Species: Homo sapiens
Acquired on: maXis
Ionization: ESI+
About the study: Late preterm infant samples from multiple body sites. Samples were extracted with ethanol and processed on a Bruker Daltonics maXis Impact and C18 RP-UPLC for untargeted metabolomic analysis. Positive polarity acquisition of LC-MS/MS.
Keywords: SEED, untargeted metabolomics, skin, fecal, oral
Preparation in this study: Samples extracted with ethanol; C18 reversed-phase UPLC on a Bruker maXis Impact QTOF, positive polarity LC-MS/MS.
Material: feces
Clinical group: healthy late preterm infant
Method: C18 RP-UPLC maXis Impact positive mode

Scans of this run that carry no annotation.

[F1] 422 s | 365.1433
[106.040, 4.5] | [163.079, 3.9] | [241.221, 4.4] | [257.140, 3.9] | [275.161, 15.1] | [363.204, 3.8] | [365.144, 100.0]

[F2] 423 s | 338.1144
[215.027, 20.6] | [275.156, 14.6] | [278.256, 14.1] | [338.115, 100.0]

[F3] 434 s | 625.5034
[217.128, 6.5] | [322.228, 30.4] | [322.729, 11.7] | [323.256, 100.0] | [324.259, 18.7] | [325.235, 46.1] | [326.238, 8.6] | [359.208, 3.1] | [540.007, 6.4] | [622.029, 59.3] | [623.034, 14.6]

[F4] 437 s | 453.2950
[89.061, 8.8] | [133.085, 9.1] | [177.113, 3.6] | [196.115, 2.3] | [207.053, 3.0] | [233.068, 3.7] | [241.216, 2.6] | [251.080, 4.4] | [274.172, 2.8] | [277.094, 4.3] | [303.111, 2.6] | [303.188, 2.9] | [428.267, 2.6] | [450.284, 34.8] | [450.784, 16.6] | [451.290, 9.1] | [451.790, 2.5] | [453.293, 100.0]

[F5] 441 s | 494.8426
[89.060, 71.8] | [124.079, 14.0] | [131.070, 16.7] | [133.087, 100.0] | [144.076, 22.7] | [166.088, 19.5] | [177.111, 38.8] | [188.105, 18.5] | [239.146, 15.3] | [251.078, 20.9] | [285.065, 17.7] | [295.227, 16.2] | [311.188, 21.9] | [333.188, 23.9] | [377.213, 13.5] | [492.299, 15.9] | [493.276, 12.8] | [493.322, 20.0]

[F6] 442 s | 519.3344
[89.061, 3.3] | [133.086, 5.1] | [177.114, 3.8] | [333.192, 2.3] | [516.326, 10.0] | [516.826, 8.6] | [517.370, 70.9] | [519.333, 100.0]

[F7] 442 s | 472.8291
[89.060, 100.0] | [102.067, 19.6] | [131.073, 20.8] | [133.086, 74.3] | [144.079, 32.2] | [177.112, 39.2] | [207.052, 31.8] | [221.131, 31.1] | [251.081, 22.2] | [261.109, 38.5] | [277.098, 22.4] | [284.141, 18.0] | [303.141, 20.6] | [318.205, 18.7] | [333.185, 30.8] | [375.198, 21.5] | [450.283, 19.6] | [471.325, 46.5]

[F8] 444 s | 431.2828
[80.058, 3.4] | [89.060, 10.2] | [133.090, 4.1] | [149.057, 5.2] | [163.075, 3.7] | [207.052, 4.6] | [215.019, 3.7] | [230.147, 3.6] | [251.084, 3.4] | [277.095, 3.3] | [406.259, 6.5] | [428.271, 20.3] | [428.772, 13.8] | [429.322, 100.0] | [429.775, 3.4] | [431.279, 35.3]

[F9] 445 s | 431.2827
[89.057, 4.9] | [207.053, 6.0] | [233.075, 9.2] | [251.080, 6.0] | [311.198, 6.7] | [327.160, 5.5] | [355.216, 6.0] | [406.258, 7.9] | [428.273, 25.2] | [428.775, 22.0] | [429.320, 100.0] | [431.281, 51.6]

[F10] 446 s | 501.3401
[105.035, 2.8] | [215.019, 1.6] | [215.045, 3.3] | [230.135, 1.5] | [267.054, 1.5] | [307.184, 1.9] | [311.199, 1.6] | [329.202, 2.6] | [334.099, 4.2] | [341.170, 1.7] | [371.120, 1.9] | [443.333, 5.2] | [444.333, 2.1] | [445.198, 4.3] | [498.320, 4.4] | [498.825, 3.4] | [499.345, 1.7] | [501.340, 100.0]

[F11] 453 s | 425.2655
[134.983, 8.0] | [152.995, 59.4] | [162.978, 25.8] | [167.026, 4.5] | [171.005, 3.5] | [180.990, 100.0] | [181.989, 5.5] | [198.972, 3.8] | [199.002, 19.1] | [237.051, 7.5] | [367.192, 3.5] | [425.266, 57.9]

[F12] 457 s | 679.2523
[337.104, 46.2] | [338.106, 8.0] | [365.136, 100.0] | [366.139, 17.5] | [367.141, 3.2] | [677.481, 15.2]

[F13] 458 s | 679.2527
[337.105, 46.0] | [338.106, 10.5] | [365.136, 100.0] | [366.137, 21.7] | [677.483, 20.9]

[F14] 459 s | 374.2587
[81.071, 7.7] | [95.086, 8.7] | [109.101, 6.1] | [123.117, 5.3] | [131.002, 27.3] | [133.100, 4.4] | [149.012, 38.8] | [149.060, 11.9] | [167.022, 24.9] | [197.118, 4.6] | [206.125, 7.7] | [263.237, 4.2] | [319.197, 18.1] | [320.199, 4.8] | [337.205, 100.0] | [338.210, 20.4] | [355.216, 16.3] | [356.219, 4.6]

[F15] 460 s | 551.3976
[131.002, 13.0] | [149.012, 29.5] | [167.023, 12.5] | [197.119, 33.8] | [206.125, 43.1] | [243.144, 14.4] | [263.238, 13.3] | [319.193, 12.7] | [337.205, 96.5] | [337.275, 6.1] | [338.106, 6.8] | [338.210, 19.6] | [355.214, 11.8] | [374.259, 100.0] | [374.761, 55.4] | [375.263, 10.2] | [393.229, 8.5] | [548.358, 7.4]

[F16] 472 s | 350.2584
[83.087, 5.0] | [93.022, 9.3] | [99.021, 9.7] | [112.028, 57.4] | [119.001, 4.3] | [121.034, 23.1] | [131.002, 49.6] | [149.012, 70.6] | [167.023, 29.2] | [223.049, 55.6] | [231.144, 9.4] | [241.061, 5.9] | [295.197, 13.2] | [313.205, 32.9] | [313.271, 5.5] | [314.211, 6.1] | [331.216, 100.0] | [332.218, 9.8]

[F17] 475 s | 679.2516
[112.028, 4.5] | [231.144, 11.6] | [337.104, 42.8] | [338.108, 10.1] | [350.258, 22.5] | [350.761, 10.5] | [353.267, 30.2] | [354.274, 3.5] | [365.136, 100.0] | [366.139, 25.4] | [677.481, 6.7]

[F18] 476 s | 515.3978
[112.029, 14.2] | [121.034, 7.8] | [149.012, 10.1] | [223.049, 30.7] | [231.143, 51.8] | [239.237, 5.8] | [240.150, 11.8] | [295.196, 7.9] | [313.207, 17.3] | [313.275, 8.9] | [331.216, 40.6] | [332.219, 12.3] | [350.258, 100.0] | [350.760, 48.2] | [351.260, 8.3] | [387.243, 28.4] | [388.244, 7.7] | [405.255, 9.7]

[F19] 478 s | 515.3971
[112.028, 21.4] | [121.032, 6.5] | [131.002, 8.9] | [149.012, 12.8] | [167.023, 10.7] | [223.048, 30.5] | [231.143, 48.9] | [240.149, 15.7] | [313.203, 16.0] | [313.273, 8.5] | [331.216, 46.2] | [332.219, 8.3] | [350.258, 100.0] | [350.760, 46.8] | [351.260, 11.6] | [387.243, 32.4] | [388.245, 9.0] | [405.251, 15.2]

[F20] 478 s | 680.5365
[231.143, 5.3] | [350.258, 32.2] | [350.760, 14.4] | [351.261, 3.4] | [353.266, 100.0] | [354.269, 14.4]

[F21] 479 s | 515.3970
[112.029, 26.9] | [121.035, 9.1] | [131.003, 9.4] | [149.012, 15.7] | [167.023, 8.8] | [223.048, 34.9] | [231.143, 64.7] | [240.147, 11.0] | [313.205, 18.6] | [313.271, 7.6] | [331.217, 45.2] | [332.215, 8.7] | [350.258, 100.0] | [350.759, 57.4] | [351.261, 10.2] | [387.242, 32.0] | [388.245, 7.7] | [405.251, 20.9]

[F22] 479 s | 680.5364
[231.145, 5.7] | [337.106, 5.5] | [350.259, 35.3] | [350.760, 15.7] | [351.261, 4.1] | [353.266, 100.0] | [354.270, 12.8] | [365.136, 12.4]

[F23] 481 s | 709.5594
[231.144, 7.7] | [350.259, 5.8] | [353.266, 100.0] | [354.270, 21.1] | [363.266, 23.3] | [363.768, 13.1] | [365.136, 11.2] | [376.273, 6.2] | [376.774, 3.4] | [379.282, 80.0] | [380.286, 19.2]

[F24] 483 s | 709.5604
[105.034, 3.4] | [184.075, 3.4] | [350.257, 4.9] | [353.219, 4.9] | [353.268, 88.5] | [354.271, 13.1] | [355.185, 7.5] | [355.277, 3.2] | [355.684, 5.6] | [363.266, 18.3] | [363.769, 7.4] | [365.136, 100.0] | [366.140, 33.2] | [367.139, 3.5] | [376.277, 6.3] | [377.282, 3.9] | [379.282, 56.5] | [380.287, 15.9]

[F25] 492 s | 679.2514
[337.105, 54.4] | [338.109, 11.3] | [365.136, 100.0] | [366.140, 19.8] | [367.141, 3.5]

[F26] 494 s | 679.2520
[337.104, 50.5] | [338.109, 9.1] | [365.136, 100.0] | [366.140, 24.0]

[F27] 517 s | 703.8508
[87.043, 5.9] | [108.086, 8.0] | [117.090, 22.4] | [175.132, 12.2] | [184.073, 33.5] | [233.178, 4.9] | [310.311, 6.0] | [337.104, 8.1] | [354.190, 4.9] | [365.136, 100.0] | [366.136, 12.2] | [701.463, 8.1]

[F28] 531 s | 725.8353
[99.082, 3.9] | [117.091, 7.0] | [184.073, 5.4] | [186.123, 4.0] | [337.107, 4.2] | [389.246, 7.2] | [409.265, 4.4] | [409.770, 3.8] | [438.289, 7.1] | [447.299, 6.9] | [467.309, 8.0] | [496.331, 3.9] | [496.830, 5.5] | [505.335, 4.7] | [554.368, 3.6] | [554.879, 4.0] | [563.378, 4.4] | [725.834, 100.0]

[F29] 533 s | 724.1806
[115.075, 43.0] | [117.089, 65.2] | [157.122, 69.1] | [175.137, 68.0] | [184.074, 39.5] | [186.123, 44.9] | [204.086, 41.0] | [337.108, 64.5] | [380.244, 70.3] | [409.267, 46.5] | [438.292, 62.5] | [467.304, 100.0] | [496.835, 43.4] | [505.341, 66.8] | [525.350, 88.7] | [563.370, 57.8] | [621.420, 54.7] | [679.454, 68.0]

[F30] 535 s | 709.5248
[87.043, 5.7] | [108.086, 16.6] | [115.074, 5.6] | [117.092, 8.3] | [137.106, 5.4] | [157.121, 8.8] | [166.128, 4.2] | [175.132, 14.1] | [195.149, 3.7] | [233.173, 10.2] | [337.101, 4.1] | [365.136, 100.0] | [366.140, 27.4] | [367.141, 4.2] | [389.251, 5.9] | [505.334, 7.0] | [563.381, 4.4] | [692.664, 3.4]
